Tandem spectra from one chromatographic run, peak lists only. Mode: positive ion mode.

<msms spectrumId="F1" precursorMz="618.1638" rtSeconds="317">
<x>393.9731 413.9801 415.9787 455.9942 476.0061 477.9919 540.0161 558.0259 559.1467 618.1661</x>
<abundance>21 17 21 17 17 54 100 27 61 93</abundance>
</msms>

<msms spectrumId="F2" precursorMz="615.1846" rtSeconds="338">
<x>98.0626 183.1189 337.2509 354.1814 462.2634 480.2538 554.2518 556.1721 557.1744 615.1863</x>
<abundance>2 2 2 2 4 3 2 14 3 100</abundance>
</msms>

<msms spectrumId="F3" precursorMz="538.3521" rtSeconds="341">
<x>87.1020 98.9820 104.1070 184.0753 185.0775 258.1192 337.2506 468.3571 506.3496 520.3454</x>
<abundance>5 6 28 100 15 5 6 6 4 10</abundance>
</msms>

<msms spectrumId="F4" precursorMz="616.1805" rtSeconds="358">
<x>498.1533 555.1726 557.1659 558.1697 559.1715 614.1869 616.1799</x>
<abundance>3 4 55 18 4 7 100</abundance>
</msms>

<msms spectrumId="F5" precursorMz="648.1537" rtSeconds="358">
<x>184.0770 548.1380 589.1438 590.1393 615.1008 615.1723 616.1799 617.1588 646.1509 648.1534</x>
<abundance>15 13 24 13 11 77 25 13 11 100</abundance>
</msms>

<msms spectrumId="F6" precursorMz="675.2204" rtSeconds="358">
<x>184.0760 521.1437 557.1738 612.1904 614.1828 616.0994 616.1824 617.1870 618.1857 656.1688</x>
<abundance>5 6 7 4 9 5 100 38 10 5</abundance>
</msms>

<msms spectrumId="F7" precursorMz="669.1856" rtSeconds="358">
<x>184.0716 536.2408 557.1685 614.1791 615.1802 616.1036 616.1813 617.1843 618.1826 622.0244</x>
<abundance>8 5 8 19 4 5 100 34 9 12</abundance>
</msms>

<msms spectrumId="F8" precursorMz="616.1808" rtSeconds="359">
<x>498.1523 543.1520 555.1713 556.1762 557.1677 558.1704 559.1713 614.1833 616.1812</x>
<abundance>2 2 3 2 54 18 4 6 100</abundance>
</msms>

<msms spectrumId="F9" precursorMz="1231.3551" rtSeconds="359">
<x>187.1094 366.1415 567.2153 614.1805 615.1743 616.1844 617.1855 618.1818 1229.3679 1231.3553</x>
<abundance>33 15 13 10 51 89 24 11 13 100</abundance>
</msms>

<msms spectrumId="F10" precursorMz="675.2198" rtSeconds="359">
<x>184.0691 557.1714 594.1764 614.1849 616.1815 617.1835 618.1834</x>
<abundance>4 4 4 8 100 38 14</abundance>
</msms>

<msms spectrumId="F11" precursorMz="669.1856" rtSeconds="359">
<x>437.1919 557.1660 614.1901 616.1800 617.1157 617.1852 618.1843 622.0449</x>
<abundance>4 4 16 100 4 29 9 4</abundance>
</msms>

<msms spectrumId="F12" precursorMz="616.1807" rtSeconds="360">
<x>498.1526 555.1722 557.1675 558.1702 559.1743 614.1853 616.1815</x>
<abundance>2 3 48 17 4 6 100</abundance>
</msms>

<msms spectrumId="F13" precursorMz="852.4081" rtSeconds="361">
<x>136.0688 183.1517 184.0746 258.1564 327.2060 437.1945 438.2054 439.2003 616.1867 617.1819</x>
<abundance>8 18 6 7 6 100 37 10 14 11</abundance>
</msms>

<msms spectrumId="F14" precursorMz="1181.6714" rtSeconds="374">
<x>104.1091 184.0779 424.2646 494.3297 495.3310 496.3255 516.3054 517.2987 518.3257 519.3230</x>
<abundance>11 11 5 100 30 5 20 5 13 5</abundance>
</msms>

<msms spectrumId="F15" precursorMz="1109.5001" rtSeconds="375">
<x>104.1079 184.0722 204.0887 494.3268 516.3089 616.1788 617.1879 618.1877 1107.5151 1109.5061</x>
<abundance>32 13 6 40 15 39 12 5 9 100</abundance>
</msms>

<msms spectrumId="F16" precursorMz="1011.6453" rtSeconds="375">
<x>104.1068 184.0737 457.2296 494.3250 495.3298 496.3289 516.3052 517.3173 518.3257 1011.6437</x>
<abundance>29 24 11 100 24 11 41 9 42 9</abundance>
</msms>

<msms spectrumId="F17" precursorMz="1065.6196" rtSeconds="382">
<x>184.0746 185.0805 520.3444 521.3477 522.2859 522.3458 544.3423 545.3474 546.2885 1063.6764</x>
<abundance>72 4 100 25 4 4 14 4 4 4</abundance>
</msms>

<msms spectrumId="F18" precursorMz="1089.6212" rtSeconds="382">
<x>184.0747 287.2427 361.2766 520.3435 521.3478 542.3237 544.3432 546.2839 568.3475 570.2864</x>
<abundance>68 5 7 100 29 7 11 22 5 5</abundance>
</msms>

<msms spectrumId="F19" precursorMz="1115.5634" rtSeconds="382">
<x>106.0510 184.0732 361.2763 385.2744 544.3434 546.2857 547.2898 552.2728 570.2872 571.2881</x>
<abundance>21 42 26 22 49 73 20 18 100 32</abundance>
</msms>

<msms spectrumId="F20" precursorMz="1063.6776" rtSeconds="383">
<x>184.0739 185.0790 502.2954 520.3405 521.3450 544.3440 545.3494 558.3640 568.3393 1063.6786</x>
<abundance>100 9 5 67 15 46 12 4 12 18</abundance>
</msms>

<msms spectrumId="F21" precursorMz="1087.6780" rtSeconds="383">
<x>184.0739 361.2782 520.3405 521.3475 544.3447 545.3453 546.2812 568.3432 569.3430 1087.6733</x>
<abundance>100 7 33 9 70 21 11 24 8 17</abundance>
</msms>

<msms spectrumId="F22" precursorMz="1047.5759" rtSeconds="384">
<x>184.0740 361.2758 478.2970 502.2966 503.2987 520.3428 526.2957 544.3423 545.3444 568.3428</x>
<abundance>100 21 16 71 23 26 31 86 19 15</abundance>
</msms>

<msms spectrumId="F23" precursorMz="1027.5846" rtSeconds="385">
<x>184.0721 361.2800 385.2829 484.2844 502.2990 503.3063 508.2819 524.2797 526.2939 527.2937</x>
<abundance>11 27 18 22 78 25 10 16 100 33</abundance>
</msms>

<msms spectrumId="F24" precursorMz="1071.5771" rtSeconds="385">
<x>184.0741 361.2747 484.2872 502.2967 503.3007 524.2869 526.2983 527.3097 544.3438 568.3396</x>
<abundance>99 36 17 100 38 18 68 27 44 53</abundance>
</msms>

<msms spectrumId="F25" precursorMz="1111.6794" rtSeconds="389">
<x>104.1065 184.0736 520.3423 542.3317 544.3450 545.3463 568.3427 569.3511 570.3504 1111.6814</x>
<abundance>22 10 8 9 100 27 86 30 7 25</abundance>
</msms>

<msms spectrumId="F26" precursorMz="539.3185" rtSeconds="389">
<x>104.1071 146.9801 184.0741 337.2834 439.2261 483.2487 484.2311 502.3337 503.3351 539.3179</x>
<abundance>100 12 36 5 4 83 4 5 9 4</abundance>
</msms>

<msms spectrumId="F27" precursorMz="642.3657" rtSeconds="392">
<x>151.0764 152.0722 170.0818 175.0751 184.0717 188.0923 291.0827 339.2878 340.2934 558.3250</x>
<abundance>62 25 20 15 17 22 12 100 15 15</abundance>
</msms>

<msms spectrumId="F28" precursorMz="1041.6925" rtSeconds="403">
<x>104.1073 184.0751 496.3426 497.3448 518.3254 522.3577 546.3575 547.3605 548.3638 1041.6941</x>
<abundance>16 22 100 25 27 7 86 29 6 38</abundance>
</msms>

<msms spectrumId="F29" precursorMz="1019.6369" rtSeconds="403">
<x>104.1070 184.0741 478.3337 496.3435 497.3472 498.3451 522.3596 523.3643 1017.6970</x>
<abundance>6 25 4 100 29 5 20 6 8</abundance>
</msms>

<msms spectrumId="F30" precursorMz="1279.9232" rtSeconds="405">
<x>184.0732 480.3105 496.3390 497.3570 522.3592 523.3521 758.5728 759.5859 760.5826 1279.9238</x>
<abundance>96 26 27 12 100 23 55 23 17 66</abundance>
</msms>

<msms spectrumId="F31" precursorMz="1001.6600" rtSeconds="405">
<x>184.0736 185.0735 339.2868 462.3041 480.3123 481.3117 520.3402 522.3568 523.3609 524.3705</x>
<abundance>81 6 6 4 21 5 5 100 27 5</abundance>
</msms>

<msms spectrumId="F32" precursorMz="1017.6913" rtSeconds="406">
<x>104.1058 184.0736 438.2969 478.3206 496.3401 497.3424 522.3598 523.3597 540.3654 1017.7043</x>
<abundance>18 91 7 6 100 32 55 18 8 25</abundance>
</msms>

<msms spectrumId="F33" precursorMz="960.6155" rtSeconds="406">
<x>184.0732 185.0779 339.2940 395.2597 438.2939 462.2920 480.3064 481.3170 522.3637 523.3605</x>
<abundance>100 10 24 7 14 7 39 15 37 15</abundance>
</msms>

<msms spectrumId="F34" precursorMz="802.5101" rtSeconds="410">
<x>104.1080 105.1104 184.0742 522.3667 523.3686 524.3712 541.3153 544.2635 544.3355 545.3463</x>
<abundance>100 10 18 21 8 8 7 5 20 7</abundance>
</msms>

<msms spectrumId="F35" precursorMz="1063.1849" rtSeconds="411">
<x>104.1078 204.0892 522.2555 522.3545 523.3669 544.3548 545.3452 1043.7468 1044.7151 1063.1759</x>
<abundance>41 12 14 99 50 100 35 22 12 14</abundance>
</msms>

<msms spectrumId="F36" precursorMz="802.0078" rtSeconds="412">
<x>87.0568 104.1068 123.0835 184.0751 185.0722 485.2760 504.3570 544.3415 802.0154</x>
<abundance>5 100 4 18 6 11 5 24 7</abundance>
</msms>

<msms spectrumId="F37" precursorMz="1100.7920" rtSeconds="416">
<x>184.0760 522.3536 523.3628 721.4865 780.4498 780.5544 781.5598 782.5718 783.5746 784.5813</x>
<abundance>12 25 7 11 9 100 46 21 5 5</abundance>
</msms>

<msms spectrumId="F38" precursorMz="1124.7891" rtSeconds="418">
<x>184.0726 204.0888 245.2072 721.4833 780.5552 781.4875 781.5574 782.5750 783.5870 810.5118</x>
<abundance>8 4 4 7 100 6 52 22 6 5</abundance>
</msms>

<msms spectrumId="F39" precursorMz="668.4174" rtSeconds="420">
<x>184.0744 185.0758 325.2152 326.2166 327.2221 343.2260 344.2280 345.2321 349.2386 350.2450</x>
<abundance>100 25 7 16 10 51 66 38 12 7</abundance>
</msms>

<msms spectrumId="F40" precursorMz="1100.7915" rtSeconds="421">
<x>721.4752 722.4777 780.5534 781.5578 782.5640 783.5652</x>
<abundance>9 3 100 52 24 5</abundance>
</msms>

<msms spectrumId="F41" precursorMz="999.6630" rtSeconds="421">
<x>341.1855 359.1919 360.1940 377.1692 377.2031 378.2033 661.4222 662.4167 679.4291 680.4332</x>
<abundance>10 100 24 8 50 12 18 11 46 21</abundance>
</msms>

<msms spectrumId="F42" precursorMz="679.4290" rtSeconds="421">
<x>125.0019 184.0743 341.1820 342.1807 357.1974 359.1942 360.1982 361.1940 377.2009 378.2023</x>
<abundance>7 96 47 7 7 100 18 7 33 9</abundance>
</msms>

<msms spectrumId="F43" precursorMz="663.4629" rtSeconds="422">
<x>137.0661 184.0745 211.0912 325.2150 341.2028 342.2157 343.2268 344.2295 475.3425 622.0307</x>
<abundance>8 79 11 26 17 9 100 32 14 7</abundance>
</msms>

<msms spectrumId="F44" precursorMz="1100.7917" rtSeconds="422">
<x>721.4861 780.4043 780.5546 781.4724 781.5620 782.5640 783.5726 784.5746</x>
<abundance>7 3 100 4 43 28 8 3</abundance>
</msms>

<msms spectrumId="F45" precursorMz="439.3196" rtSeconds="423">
<x>100.1130 112.0895 123.1239 125.0012 184.0749 185.0747 185.1029 240.0977 307.0962 341.1402</x>
<abundance>5 4 5 8 100 17 5 6 5 4</abundance>
</msms>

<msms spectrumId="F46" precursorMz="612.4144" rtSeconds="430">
<x>137.0608 151.0790 161.0599 163.0779 177.0901 184.0715 185.0747 191.1096 217.1197 466.3405</x>
<abundance>100 17 10 16 31 36 11 19 9 10</abundance>
</msms>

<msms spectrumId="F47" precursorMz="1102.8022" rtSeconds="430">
<x>104.1078 184.0729 721.5010 757.5534 780.4177 780.5587 781.3181 781.5542 782.5643 783.5789</x>
<abundance>9 7 13 6 7 100 6 65 22 8</abundance>
</msms>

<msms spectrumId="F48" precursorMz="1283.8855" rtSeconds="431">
<x>184.0210 184.0737 341.3148 756.5466 758.5712 758.6815 759.4878 759.5801 760.5920 761.5808</x>
<abundance>4 34 4 6 100 4 4 39 17 6</abundance>
</msms>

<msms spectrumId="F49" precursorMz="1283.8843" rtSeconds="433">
<x>125.0003 184.0734 482.3402 504.3006 758.4572 758.5747 759.5718 760.5947 762.5898 804.5806</x>
<abundance>5 49 9 6 5 100 38 22 5 5</abundance>
</msms>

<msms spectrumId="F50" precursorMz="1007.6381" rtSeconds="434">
<x>155.0117 184.0400 184.0741 216.0553 341.3033 464.3211 482.3286 483.3317 524.3795 525.3743</x>
<abundance>7 7 92 7 33 18 100 36 80 27</abundance>
</msms>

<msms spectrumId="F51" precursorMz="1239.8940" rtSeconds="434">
<x>184.0717 482.3243 524.3795 720.5494 756.5563 758.4987 758.5787 759.4838 759.5798 760.5933</x>
<abundance>69 9 8 4 7 18 100 6 56 19</abundance>
</msms>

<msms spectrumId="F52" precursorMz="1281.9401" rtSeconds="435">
<x>184.0753 524.3743 525.3885 546.3427 756.5417 758.4651 758.5760 759.5875 760.5887 761.5861</x>
<abundance>87 50 8 5 6 7 100 44 11 9</abundance>
</msms>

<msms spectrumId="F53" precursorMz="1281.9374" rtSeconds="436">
<x>184.0761 185.0694 524.3760 538.3843 756.5446 758.5731 759.4127 759.5781 760.5836 1281.9553</x>
<abundance>55 6 32 5 5 100 7 38 18 37</abundance>
</msms>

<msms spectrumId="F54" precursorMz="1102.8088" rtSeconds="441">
<x>104.1068 184.0741 524.3696 721.4941 722.4741 780.5484 781.5543 782.5665 783.5710 784.5823</x>
<abundance>12 16 13 14 7 100 53 42 10 8</abundance>
</msms>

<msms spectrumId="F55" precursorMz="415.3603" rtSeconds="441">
<x>104.1100 123.0830 135.0832 151.0757 152.0791 165.0936 177.0930 178.0909 191.1095 205.1182</x>
<abundance>7 19 8 100 10 9 22 9 32 12</abundance>
</msms>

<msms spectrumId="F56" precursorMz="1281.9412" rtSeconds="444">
<x>104.1065 184.0728 524.3698 525.3718 538.3829 758.5674 759.5667 760.5703 761.5858 861.6738</x>
<abundance>6 48 100 28 7 98 50 18 11 8</abundance>
</msms>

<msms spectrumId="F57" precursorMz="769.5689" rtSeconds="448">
<x>104.1054 184.0737 483.2892 758.5695</x>
<abundance>5 100 3 17</abundance>
</msms>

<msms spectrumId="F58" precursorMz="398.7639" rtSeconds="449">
<x>125.0025 163.0145 184.0757 278.0140 313.2072 319.1996 331.2142 337.2046 338.2115 339.2234</x>
<abundance>22 8 22 9 11 21 13 100 23 12</abundance>
</msms>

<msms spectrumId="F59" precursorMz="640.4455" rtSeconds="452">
<x>141.0175 165.0904 166.0943 184.0742 185.0785 341.1238</x>
<abundance>5 100 11 40 8 5</abundance>
</msms>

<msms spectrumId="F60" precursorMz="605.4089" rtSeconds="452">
<x>165.0923 166.0957 184.0763</x>
<abundance>100 14 14</abundance>
</msms>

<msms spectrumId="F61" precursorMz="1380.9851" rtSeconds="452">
<x>184.0767 185.0811 756.5612 758.5819 759.5784 760.5772 761.5990 762.6202 780.5667</x>
<abundance>44 9 6 100 50 28 9 9 5</abundance>
</msms>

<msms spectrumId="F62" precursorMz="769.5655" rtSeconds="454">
<x>146.9744 184.0750 185.0766 576.5194 629.5430 758.5965 759.5952 767.5676</x>
<abundance>3 100 8 3 7 10 5 5</abundance>
</msms>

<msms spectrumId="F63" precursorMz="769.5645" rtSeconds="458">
<x>184.0227 184.0738 185.0692 629.5085 721.4767 756.5685 758.5694</x>
<abundance>4 100 4 5 3 5 17</abundance>
</msms>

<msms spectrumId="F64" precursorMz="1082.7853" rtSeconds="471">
<x>184.0693 597.4921 721.4707 780.4053 780.5550 781.3868 781.5582 782.5723 783.5702</x>
<abundance>3 3 7 3 100 3 38 26 12</abundance>
</msms>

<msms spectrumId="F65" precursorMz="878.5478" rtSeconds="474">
<x>86.0980 129.0699 184.0741 185.0793 268.0018 283.0151 284.0018 313.2738 341.3023 599.5143</x>
<abundance>8 9 100 17 10 13 13 7 7 8</abundance>
</msms>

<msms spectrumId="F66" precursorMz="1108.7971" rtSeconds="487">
<x>721.4800 780.5547 781.5568 782.5673 783.5677 784.5792</x>
<abundance>6 100 45 25 7 4</abundance>
</msms>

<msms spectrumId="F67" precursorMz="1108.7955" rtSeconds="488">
<x>721.4819 780.5549 781.5583 782.5682 783.5731 784.5801</x>
<abundance>6 100 48 30 9 3</abundance>
</msms>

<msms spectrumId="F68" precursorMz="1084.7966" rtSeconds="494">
<x>721.4833 780.5548 781.5582 782.5679 783.5741 784.5815</x>
<abundance>7 100 46 37 12 5</abundance>
</msms>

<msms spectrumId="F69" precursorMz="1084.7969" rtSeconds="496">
<x>146.9707 721.4875 758.5519 780.5544 781.4617 781.5649 782.4688 782.5738 783.5718 784.5862</x>
<abundance>5 13 5 100 5 39 5 46 20 6</abundance>
</msms>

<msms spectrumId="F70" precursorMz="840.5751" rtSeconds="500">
<x>86.0948 146.9822 184.0742 185.0783 657.5072 658.5170 659.5182 781.4990 782.5079 840.5760</x>
<abundance>5 4 100 5 22 8 4 17 11 22</abundance>
</msms>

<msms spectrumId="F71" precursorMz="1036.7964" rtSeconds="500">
<x>86.0965 146.9802 184.0697 573.4915 697.4797 698.4896 756.5557 757.5582 758.5621 759.5792</x>
<abundance>5 10 9 3 12 8 100 48 16 3</abundance>
</msms>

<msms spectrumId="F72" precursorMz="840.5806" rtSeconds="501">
<x>184.0746 185.0795 657.5083 658.5037 781.5042 782.5004 840.5804</x>
<abundance>100 6 18 7 19 10 10</abundance>
</msms>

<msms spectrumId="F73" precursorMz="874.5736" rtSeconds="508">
<x>184.0736 185.0774 268.0079 281.9951 283.9986 295.9982 478.3245 760.5762 815.4674 860.5110</x>
<abundance>100 11 18 5 10 6 8 6 5 6</abundance>
</msms>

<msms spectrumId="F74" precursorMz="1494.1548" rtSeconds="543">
<x>184.0732 734.5739 735.5820 758.5709 759.5851 760.5969 761.6074 762.5967 1492.1414 1494.1611</x>
<abundance>50 34 18 22 5 24 8 8 36 100</abundance>
</msms>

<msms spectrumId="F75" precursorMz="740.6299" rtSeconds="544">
<x>184.0736 185.0751 186.0768 355.0677 369.3233 369.3589 370.3667 597.5000 603.4969 603.5471</x>
<abundance>100 37 26 5 6 7 5 5 5 12</abundance>
</msms>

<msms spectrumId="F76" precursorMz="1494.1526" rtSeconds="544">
<x>184.0747 734.5727 735.5827 758.5711 759.5667 760.5879 761.5922 762.5955 1492.1506 1494.1602</x>
<abundance>70 39 24 14 13 26 13 12 41 100</abundance>
</msms>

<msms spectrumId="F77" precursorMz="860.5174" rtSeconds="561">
<x>184.0741 185.0813 268.0052 283.9984 285.0004 305.9821 322.0152 577.5273 858.4950 858.5746</x>
<abundance>100 9 10 16 8 12 11 10 10 9</abundance>
</msms>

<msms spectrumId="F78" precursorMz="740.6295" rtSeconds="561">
<x>147.1194 151.1112 184.0745 185.0783 186.0795 313.2917 369.3596 370.3692 603.5370 684.5024</x>
<abundance>7 4 100 20 25 5 20 9 15 5</abundance>
</msms>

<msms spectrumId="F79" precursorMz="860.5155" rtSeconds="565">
<x>184.0737 185.0743 268.0035 269.0083 284.0001 285.0114 322.0255 577.5328 857.5603 858.5951</x>
<abundance>100 16 17 12 49 12 11 9 7 9</abundance>
</msms>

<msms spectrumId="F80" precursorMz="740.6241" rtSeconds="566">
<x>166.1566 184.0734 185.0786 186.0781 193.1877 201.1670 599.5099 603.5301 694.3832 737.6095</x>
<abundance>5 100 38 24 5 5 8 9 5 5</abundance>
</msms>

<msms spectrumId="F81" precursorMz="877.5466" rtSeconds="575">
<x>184.0771 268.0033 281.9907 284.0010 284.9991 322.0160 324.9998 562.2678 577.5245 578.5446</x>
<abundance>27 52 13 100 23 25 9 13 26 8</abundance>
</msms>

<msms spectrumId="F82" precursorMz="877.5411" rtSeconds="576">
<x>184.0725 268.0066 269.0104 284.0004 305.9779 322.0201 323.0186 562.2585 577.5211 860.5162</x>
<abundance>16 60 11 100 11 23 7 6 22 7</abundance>
</msms>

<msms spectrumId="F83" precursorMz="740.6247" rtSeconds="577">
<x>95.0838 105.0652 164.0119 171.1124 184.0725 185.0781 186.0777 313.2711 369.3418 603.5399</x>
<abundance>5 4 11 4 100 26 35 7 6 12</abundance>
</msms>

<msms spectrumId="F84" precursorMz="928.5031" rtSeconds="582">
<x>184.0748 268.0041 277.2155 283.9954 285.0021 324.9963 590.2926 760.5845 761.5755 782.5394</x>
<abundance>100 22 9 12 9 12 16 11 9 8</abundance>
</msms>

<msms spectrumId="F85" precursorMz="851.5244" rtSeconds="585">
<x>184.0740 268.0051 269.0033 282.0023 283.9993 285.0037 322.0198 551.4814 551.5128 552.5002</x>
<abundance>36 41 21 17 100 13 26 15 18 16</abundance>
</msms>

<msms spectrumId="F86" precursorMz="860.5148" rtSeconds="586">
<x>104.1067 184.0754 185.0753 265.9869 268.0050 282.0019 284.0027 305.9842 322.0133 577.5241</x>
<abundance>12 63 18 10 55 10 100 22 25 22</abundance>
</msms>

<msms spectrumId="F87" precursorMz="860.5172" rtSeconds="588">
<x>184.0729 268.0067 269.0097 283.9996 285.0078 305.9834 322.0185 577.5242 578.2514 578.5160</x>
<abundance>49 39 11 100 14 15 25 28 11 11</abundance>
</msms>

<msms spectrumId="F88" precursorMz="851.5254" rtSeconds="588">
<x>184.0733 185.0847 268.0037 269.0087 283.9998 285.0038 305.9816 322.0222 326.0165 551.5007</x>
<abundance>39 14 67 17 100 21 10 31 14 30</abundance>
</msms>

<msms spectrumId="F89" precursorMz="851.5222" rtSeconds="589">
<x>184.0731 239.2378 268.0068 269.0096 269.9936 282.0000 284.0002 285.0005 322.0150 551.5054</x>
<abundance>29 15 55 15 10 12 100 10 26 30</abundance>
</msms>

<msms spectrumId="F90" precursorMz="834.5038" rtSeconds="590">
<x>104.1066 184.0734 268.0042 269.0118 283.9980 322.0179 551.5071 651.5253 652.5314 832.5808</x>
<abundance>7 100 15 6 38 11 14 7 13 13</abundance>
</msms>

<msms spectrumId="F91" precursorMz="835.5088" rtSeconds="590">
<x>184.0744 185.0734 208.0034 268.0045 269.0091 283.9984 284.9961 322.0152 651.5577 653.5373</x>
<abundance>100 9 8 27 8 50 16 9 12 6</abundance>
</msms>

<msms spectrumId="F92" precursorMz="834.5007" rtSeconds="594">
<x>184.0728 268.0052 282.0078 284.0034 293.2108 322.0107 551.5118 578.2634 651.5397 652.5425</x>
<abundance>100 34 11 50 8 8 14 9 28 9</abundance>
</msms>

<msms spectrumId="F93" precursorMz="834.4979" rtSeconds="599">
<x>184.0738 268.0028 283.9980 284.9994 322.0214 578.2493 651.5323 652.5296 652.5688 834.4880</x>
<abundance>100 33 48 8 9 14 19 10 8 11</abundance>
</msms>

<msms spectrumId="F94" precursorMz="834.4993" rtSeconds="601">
<x>184.0750 185.0895 268.0029 284.0028 285.0071 322.0114 551.5052 651.5350 832.6241 834.4977</x>
<abundance>100 7 45 35 9 9 8 17 8 7</abundance>
</msms>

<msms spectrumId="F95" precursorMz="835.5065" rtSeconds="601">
<x>184.0730 185.0748 186.0789 268.0084 284.0041 551.4956 651.5422 652.5309 652.5656 832.5922</x>
<abundance>100 14 6 23 38 5 14 11 9 7</abundance>
</msms>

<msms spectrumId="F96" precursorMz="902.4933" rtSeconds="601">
<x>184.0748 185.1550 268.0017 281.9903 283.9996 293.2095 325.0021 577.5173 601.5229 631.4941</x>
<abundance>100 8 30 9 68 10 10 13 9 9</abundance>
</msms>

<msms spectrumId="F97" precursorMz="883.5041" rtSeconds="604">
<x>104.1082 268.0083 269.0030 284.0029 285.0089 305.9813 306.9865 307.9869 579.5275 883.5104</x>
<abundance>12 14 8 20 9 100 13 11 9 10</abundance>
</msms>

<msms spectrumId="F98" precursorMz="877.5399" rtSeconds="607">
<x>184.0733 268.0025 269.0035 283.9999 285.0014 305.9831 322.0151 577.4712 577.5267 578.5316</x>
<abundance>13 68 17 100 29 14 22 8 27 9</abundance>
</msms>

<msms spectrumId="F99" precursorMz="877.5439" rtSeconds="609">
<x>266.0110 268.0023 284.0006 285.0002 285.9994 322.0188 551.5052 577.5233 578.5180 842.5139</x>
<abundance>6 41 100 14 10 16 7 11 8 6</abundance>
</msms>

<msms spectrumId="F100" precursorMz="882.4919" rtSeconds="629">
<x>184.0739 268.0083 268.9999 283.9983 285.0040 305.9785 306.9868 322.0303 324.0187 882.4976</x>
<abundance>12 20 13 18 18 100 20 11 9 9</abundance>
</msms>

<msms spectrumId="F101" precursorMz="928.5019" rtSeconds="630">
<x>146.9829 184.0731 185.0777 275.2015 283.9828 284.0065 305.9832 603.5281 631.4893 782.5579</x>
<abundance>15 100 11 11 9 8 9 14 8 8</abundance>
</msms>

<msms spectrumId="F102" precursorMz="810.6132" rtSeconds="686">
<x>86.0959 146.9828 169.0883 184.0729 197.0860 369.3543 626.5350 769.6624 810.6166</x>
<abundance>6 18 6 100 7 6 5 6 11</abundance>
</msms>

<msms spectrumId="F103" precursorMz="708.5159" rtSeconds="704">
<x>439.1990 495.2691 496.2751 551.3289 552.3422 607.3915 608.3974 663.4044 663.4574 664.4520</x>
<abundance>14 76 19 100 30 81 33 12 57 21</abundance>
</msms>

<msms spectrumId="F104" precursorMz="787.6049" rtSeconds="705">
<x>122.0989 124.0867 146.9821 184.0739 185.0796 495.2692 551.3317 607.3943 663.4520 787.6103</x>
<abundance>6 41 10 100 10 4 9 6 5 4</abundance>
</msms>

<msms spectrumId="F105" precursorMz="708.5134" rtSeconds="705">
<x>495.2672 496.2693 551.3287 552.3341 607.3921 608.3962 609.3986 663.4553 664.4585 665.4654</x>
<abundance>52 15 93 30 100 47 10 75 39 8</abundance>
</msms>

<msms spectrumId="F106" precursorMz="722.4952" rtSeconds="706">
<x>495.2661 496.2753 551.3312 552.3322 607.3934 608.4018 609.4020 663.4550 664.4532 685.4410</x>
<abundance>81 25 100 40 61 35 13 36 18 60</abundance>
</msms>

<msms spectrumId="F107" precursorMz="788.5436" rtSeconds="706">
<x>124.0872 125.0857 184.0738 495.2725 496.2657 551.3302 607.3885 608.3878 663.4531 664.4614</x>
<abundance>100 12 79 9 5 11 15 8 13 8</abundance>
</msms>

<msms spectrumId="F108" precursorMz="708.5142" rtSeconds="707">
<x>495.2651 496.2693 551.3297 552.3338 553.3343 607.3915 608.3969 609.4061 663.4540 664.4570</x>
<abundance>72 20 100 34 7 88 32 8 47 17</abundance>
</msms>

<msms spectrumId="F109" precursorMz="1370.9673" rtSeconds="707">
<x>608.4106 663.4568 664.4554 665.4830 708.4247 708.5142 709.5161 710.5234 711.5225</x>
<abundance>4 29 16 7 6 100 43 11 5</abundance>
</msms>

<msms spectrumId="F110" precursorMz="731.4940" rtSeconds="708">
<x>104.1091 125.0016 184.0747 251.2043 383.1824 663.4757 686.4492 687.4391 688.4202 688.4652</x>
<abundance>4 6 100 5 4 4 29 13 6 10</abundance>
</msms>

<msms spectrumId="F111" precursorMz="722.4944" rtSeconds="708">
<x>439.1974 495.2675 496.2700 551.3308 552.3333 607.3928 608.3968 663.4577 664.4583 685.4424</x>
<abundance>8 67 20 100 36 77 27 32 21 53</abundance>
</msms>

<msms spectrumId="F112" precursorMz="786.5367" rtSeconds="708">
<x>122.0943 123.0930 124.0870 146.9816 184.0733 495.2686 551.3324 607.3928 608.3990 663.4575</x>
<abundance>7 8 100 8 53 10 15 18 8 20</abundance>
</msms>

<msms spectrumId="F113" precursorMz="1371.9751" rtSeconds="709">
<x>286.1038 663.3836 663.4518 664.4633 665.4497 708.4424 708.5157 709.5151 710.5256 711.5275</x>
<abundance>3 4 23 11 5 5 100 35 10 4</abundance>
</msms>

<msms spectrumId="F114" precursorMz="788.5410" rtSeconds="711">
<x>123.0934 124.0879 130.1648 184.0728 185.0815 495.2808 551.3256 607.3939 663.4421</x>
<abundance>7 35 4 100 4 3 9 15 5</abundance>
</msms>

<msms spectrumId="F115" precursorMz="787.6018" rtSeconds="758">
<x>86.0934 96.9230 124.0798 146.9852 184.0741 185.0750 357.1989 783.5638 784.6213 785.5868</x>
<abundance>4 4 6 12 100 14 4 5 5 4</abundance>
</msms>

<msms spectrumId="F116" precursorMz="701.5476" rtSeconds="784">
<x>110.1040 147.1206 199.1529 313.2523 333.2056 334.2035 335.2277 336.1984 339.2841 701.5497</x>
<abundance>3 5 3 4 100 15 8 4 6 21</abundance>
</msms>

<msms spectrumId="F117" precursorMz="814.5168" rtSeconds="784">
<x>146.9826 184.0714 185.0740 697.3902 697.4664 701.5425 752.4995 757.5509</x>
<abundance>10 100 10 5 6 9 9 12</abundance>
</msms>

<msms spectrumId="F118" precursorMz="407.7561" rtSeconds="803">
<x>86.0949 163.0149 170.9948 181.0261 184.0720 189.0033 335.1704 337.1791 355.1932 356.2011</x>
<abundance>34 67 26 54 71 33 75 38 100 38</abundance>
</msms>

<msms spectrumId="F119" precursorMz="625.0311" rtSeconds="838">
<x>331.9544 393.9701 455.9834 475.9962 477.9940 540.0046 541.0100 558.0146 622.0298 623.0328</x>
<abundance>4 6 4 5 8 19 5 7 100 30</abundance>
</msms>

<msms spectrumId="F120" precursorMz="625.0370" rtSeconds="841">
<x>393.9689 455.9931 475.9947 477.9862 540.0056 541.0118 558.0178 622.0292 623.0318</x>
<abundance>4 3 4 6 15 4 5 100 30</abundance>
</msms>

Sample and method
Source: Mus musculus
Instrument: maXis
Study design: Blood samples from antibiotic-treated mice were profiled by mass spectrometry.
Run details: method: maXis qTOF; material: blood
Dataset: Antibiotic Mice blood 2.11.19
